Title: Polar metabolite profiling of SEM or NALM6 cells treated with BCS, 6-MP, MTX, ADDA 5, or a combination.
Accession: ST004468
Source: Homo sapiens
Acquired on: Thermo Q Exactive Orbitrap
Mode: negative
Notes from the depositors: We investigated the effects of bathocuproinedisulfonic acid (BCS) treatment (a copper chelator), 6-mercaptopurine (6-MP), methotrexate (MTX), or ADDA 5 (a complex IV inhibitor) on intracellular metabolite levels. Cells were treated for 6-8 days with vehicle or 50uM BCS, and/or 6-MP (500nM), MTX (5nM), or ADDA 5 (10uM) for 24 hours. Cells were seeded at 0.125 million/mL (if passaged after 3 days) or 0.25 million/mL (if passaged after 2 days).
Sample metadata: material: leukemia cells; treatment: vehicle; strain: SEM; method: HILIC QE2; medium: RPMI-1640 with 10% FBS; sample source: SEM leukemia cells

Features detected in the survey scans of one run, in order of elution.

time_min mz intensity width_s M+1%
3.79 259.963 2.8e5 4 -
3.79 284.268 2.7e5 7 -
3.79 255.063 2.6e5 3 -
3.79 124.013 2.1e5 13 -
3.79 236.998 1.9e5 4 -
3.80 258.999 4.1e5 6 -
3.81 136.005 2.0e6 41 -
3.81 94.996 1.3e6 13 -
3.81 261.973 3.3e5 7 -
3.81 207.983 3.2e5 6 -
3.81 229.976 3.0e5 6 -
3.81 227.012 3.0e5 6 -
3.83 261.988 4.5e5 7 -
3.83 384.944 2.5e5 19 -
3.85 243.985 3.4e5 13 -
3.86 82.996 1.6e6 19 -
3.86 153.008 1.2e6 19 -
3.86 92.014 9.9e5 19 -
3.86 367.006 9.2e5 10 -
3.86 108.996 6.7e5 12 -
3.86 180.989 5.5e5 6 -
3.86 109.985 5.3e5 10 -
3.86 108.977 5.0e5 17 -
3.86 115.041 4.1e5 6 -
3.86 229.894 3.8e5 4 -
3.86 242.177 3.7e5 4 -
3.86 257.934 3.6e5 10 -
3.86 127.969 3.2e5 7 -
3.86 233.977 3.1e5 9 -
3.86 262.977 3.1e5 4 -
3.88 321.985 1.4e6 4 -
3.88 395.167 1.4e6 3 -
3.88 306.971 9.6e5 6 -
3.88 520.963 9.0e5 4 -
3.88 641.946 6.8e5 5 -
3.88 594.979 5.7e5 3 -
3.88 291.949 5.1e5 13 -
3.88 263.992 1.3e5 6 -
3.88 128.965 2.1e6 39 -
3.88 394.931 1.9e6 6 -
3.88 258.088 1.8e6 6 -
3.88 278.983 1.7e6 3 -
3.88 245.972 1.6e6 6 -
3.88 213.982 1.5e6 13 -
3.88 395.008 1.3e6 3 -
3.88 430.928 1.1e6 3 -
3.88 322.980 8.3e5 5 -
3.88 139.965 8.0e5 12 -
3.88 230.995 6.0e5 8 -
3.88 257.951 5.7e5 4 -
3.88 151.995 5.7e5 12 -
3.88 275.013 5.0e5 4 -
3.88 416.948 4.0e5 6 -
3.88 308.961 2.6e5 4 -
3.91 138.944 5.3e5 17 -
3.91 288.974 2.9e5 6 -
3.93 351.011 9.5e5 7 -
3.93 293.952 6.2e5 7 -
3.93 243.990 5.7e5 10 -
3.93 125.999 5.4e5 10 -
3.93 126.987 4.9e5 6 -
3.93 242.005 4.9e5 10 -
3.95 127.973 1.7e6 10 -
3.95 176.018 6.6e5 6 -
3.95 291.949 5.7e5 6 -
3.95 217.983 5.7e5 9 -
3.95 227.011 4.9e5 7 -
3.95 230.963 4.4e5 6 -
3.98 261.974 1.4e6 5 -
3.98 259.001 1.0e6 5 -
3.98 258.012 9.5e5 4 -
3.98 212.076 9.2e5 10 -
3.98 302.966 9.0e5 7 -
3.98 151.995 7.2e5 6 -
4.00 259.965 7.2e5 4 -
4.00 258.875 5.3e5 16 -
4.00 155.964 4.3e5 6 -
4.00 259.874 3.5e5 10 -
4.03 395.178 1.7e6 4 -
4.03 321.985 1.5e6 3 -
4.03 824.909 1.3e6 6 -
4.03 430.928 1.0e6 3 -
4.03 219.983 6.2e5 6 -
4.05 154.995 1.1e6 9 -
4.05 395.995 1.0e6 9 -
4.05 92.014 8.6e5 10 -
4.05 233.977 8.6e5 7 -
4.05 154.049 5.8e5 10 -
4.05 244.007 5.8e5 3 -
4.05 290.957 5.0e5 7 -
4.08 258.008 2.0e6 6 -
4.10 153.068 2.2e6 32 -
4.10 259.970 2.1e6 3 -
4.10 364.992 1.9e6 7 -
4.10 91.030 1.6e6 6 -
4.10 121.042 1.5e6 6 -
4.10 140.991 1.2e6 6 -
4.10 231.955 9.1e5 6 -
4.10 275.013 8.9e5 4 -
4.10 147.016 8.9e5 14 -
4.10 200.957 7.7e5 6 -
4.10 242.005 7.6e5 5 -
4.10 168.967 7.3e5 7 -
4.10 260.089 7.2e5 7 -
4.12 306.839 8.1e5 7 -
4.15 257.955 2.1e6 8 -
4.15 475.003 2.0e6 7 -
4.15 258.012 1.7e6 4 -
4.15 450.007 1.3e6 7 -
4.15 257.939 1.3e6 6 -
4.15 406.017 1.1e6 6 -
4.15 489.018 5.8e5 9 -
4.20 258.998 2.2e6 4 -
4.20 307.129 1.4e6 4 -
4.20 230.004 1.2e6 5 -
4.20 260.096 9.0e5 3 -
4.21 293.968 1.8e6 3 -
4.22 138.993 2.1e6 20 -
4.22 82.996 1.9e6 19 -
4.22 114.970 1.8e6 6 -
4.22 153.989 1.7e6 14 -
4.22 108.004 1.7e6 17 -
4.22 395.007 1.6e6 7 -
4.22 261.989 1.5e6 4 -
4.22 139.031 1.2e6 16 -
4.22 230.995 1.2e6 6 -
4.22 286.971 1.2e6 9 -
4.22 178.988 1.2e6 7 -
4.22 257.947 1.1e6 13 -
4.24 227.011 7.7e5 19 -
4.24 288.974 7.3e5 5 -
4.27 277.996 1.1e6 10 -
4.29 258.087 2.0e6 5 -
4.29 257.935 1.5e6 7 -
4.29 259.963 1.2e6 25 -
4.29 134.049 1.1e6 13 -
4.29 309.993 1.1e6 12 -
4.29 229.895 6.9e5 4 -
4.31 245.972 1.0e6 10 -
4.32 395.178 2.0e6 4 -
4.32 215.988 2.0e6 27 -
4.32 258.012 1.8e6 9 -
4.32 173.008 1.8e6 23 -
4.32 394.923 1.3e6 7 -
4.32 306.962 1.3e6 13 -
4.32 176.019 1.2e6 9 -
4.32 257.939 8.0e5 4 -
4.32 302.015 5.0e5 6 -
4.34 406.017 1.1e6 5 -
4.34 389.003 6.6e5 4 -
4.34 83.025 1.2e6 6 -
4.34 255.233 5.7e5 6 -
4.36 236.969 7.4e5 8 -
4.36 261.958 7.2e5 7 -
4.38 307.009 9.4e5 13 -
4.38 641.947 6.5e5 8 -
4.39 307.129 1.9e6 6 -
4.39 178.988 1.9e6 4 -
4.39 395.007 1.9e6 3 -
4.39 294.960 1.8e6 4 -
4.39 233.977 1.6e6 9 -
4.39 108.004 1.5e6 7 -
4.39 275.012 1.4e6 4 -
4.39 154.049 1.4e6 7 -
4.39 139.031 1.2e6 14 -
4.39 141.986 1.1e6 7 -
4.39 260.089 1.1e6 5 -
4.39 230.080 9.3e5 9 -
4.39 230.004 7.8e5 4 -
4.41 395.995 1.4e6 6 -
4.41 395.762 4.4e5 6 -
4.41 310.977 1.4e6 4 -
4.41 260.096 9.6e5 12 -
4.41 302.966 8.8e5 5 -
4.41 229.999 8.3e5 7 -
4.46 258.024 2.0e6 3 -
4.46 450.007 1.5e6 6 -
4.46 242.005 1.3e6 14 -
4.46 257.934 9.7e5 6 -
4.51 230.995 1.1e6 7 -
4.51 310.986 7.1e5 7 -
4.53 259.963 1.7e6 7 -
4.53 259.966 1.6e6 6 -
4.53 258.028 1.5e6 7 -
4.53 123.058 1.4e6 6 -
4.53 246.969 1.3e6 16 -
4.53 257.943 1.2e6 4 -
4.53 245.040 9.9e5 8 -
4.53 229.895 8.0e5 11 -
4.55 321.985 1.4e6 3 -
4.55 429.936 1.1e6 8 -
4.56 138.993 2.2e6 10 -
4.56 229.998 2.0e6 5 -
4.56 87.996 2.0e6 6 -
4.56 139.031 1.8e6 39 -
4.56 78.906 1.7e6 6 -
4.56 307.009 1.7e6 7 -
4.56 258.015 1.6e6 8 -
4.56 822.912 1.6e6 6 -
4.56 76.748 1.4e6 12 -
